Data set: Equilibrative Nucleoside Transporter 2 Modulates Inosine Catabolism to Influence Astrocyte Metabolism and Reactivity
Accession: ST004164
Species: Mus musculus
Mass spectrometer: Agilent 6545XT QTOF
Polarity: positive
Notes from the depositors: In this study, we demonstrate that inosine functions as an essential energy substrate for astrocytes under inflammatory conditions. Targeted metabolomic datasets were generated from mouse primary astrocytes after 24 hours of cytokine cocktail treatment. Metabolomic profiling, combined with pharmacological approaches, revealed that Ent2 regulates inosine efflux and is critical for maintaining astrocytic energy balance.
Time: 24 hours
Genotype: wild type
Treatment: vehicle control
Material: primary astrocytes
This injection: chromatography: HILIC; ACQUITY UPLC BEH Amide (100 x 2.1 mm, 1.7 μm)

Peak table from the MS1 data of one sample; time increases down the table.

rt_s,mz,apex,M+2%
155,93.045,1.1e3,-
155,109.040,5.1e2,-
155,96.069,4.5e2,-
155,137.070,4.4e2,-
155,209.154,2.6e2,-
155,155.082,9.7e2,-
155,393.089,8.5e2,-
155,121.101,8.3e2,-
155,160.097,5.8e2,-
155,283.069,5.2e2,-
155,144.065,5.1e2,-
155,415.071,4.4e2,-
155,125.060,4.2e2,-
156,128.070,8.9e2,-
156,101.060,7.1e2,-
156,142.122,5.9e2,-
156,140.069,5.3e2,-
156,219.098,5.2e2,-
156,194.102,4.6e2,-
156,176.092,4.3e2,-
156,114.055,4.0e2,-
156,125.096,3.6e2,-
156,228.123,2.7e2,-
156,155.070,6.3e2,-
156,228.090,4.3e2,-
156,96.045,4.1e2,-
156,114.066,4.1e2,-
156,152.057,4.0e2,-
157,167.107,1.1e3,-
157,303.185,8.3e2,-
157,156.139,7.6e2,-
157,169.086,6.7e2,-
157,127.075,6.7e2,-
157,436.090,6.5e2,-
157,102.091,3.5e2,-
157,165.091,3.5e2,-
157,152.107,3.3e2,-
157,75.055,3.2e2,-
157,202.180,7.3e2,-
157,153.091,5.7e2,-
157,111.055,5.3e2,-
157,195.138,5.3e2,-
157,78.985,4.9e2,-
157,155.107,3.7e2,-
157,212.130,3.5e2,-
157,435.106,3.1e2,-
157,196.169,3.1e2,-
157,135.117,3.0e2,-
158,109.065,7.7e2,-
158,122.096,6.1e2,-
158,83.085,3.7e2,-
158,95.025,3.2e2,-
158,111.080,7.7e2,-
158,425.362,7.6e2,-
158,113.060,7.4e2,-
158,99.044,7.3e2,-
158,166.071,4.2e2,-
158,226.107,3.6e2,-
158,447.344,3.3e2,-
158,157.086,3.0e2,-
159,123.055,1.3e3,-
159,223.977,1.0e3,-
159,130.086,6.9e2,-
159,181.125,3.8e2,-
159,179.107,3.2e2,-
159,186.113,3.2e2,-
159,197.176,9.1e2,-
159,178.086,8.4e2,-
159,88.040,6.0e2,-
159,229.228,3.7e2,-
160,143.118,9.5e2,-
160,342.194,8.7e2,-
160,85.065,4.6e2,-
160,241.002,4.3e2,-
160,128.018,9.5e2,-
160,273.018,7.2e2,-
160,126.066,4.8e2,-
160,88.112,4.5e2,-
161,114.037,1.0e3,-
161,501.065,7.4e2,-
161,295.000,6.7e2,-
161,435.987,4.7e2,-
161,116.016,4.5e2,-
161,127.112,3.6e2,-
161,525.044,3.5e2,-
161,163.977,7.2e2,-
161,146.118,6.4e2,-
161,183.102,5.8e2,-
161,775.071,3.9e2,-
162,147.077,5.4e2,-
162,545.028,4.9e2,-
162,110.060,4.5e2,-
162,376.050,4.1e2,-
162,103.124,3.9e2,-
162,198.087,3.2e2,-
162,127.025,6.9e2,-
162,795.055,5.8e2,-
162,102.128,4.5e2,-
162,670.042,4.3e2,-
162,153.102,3.2e2,-
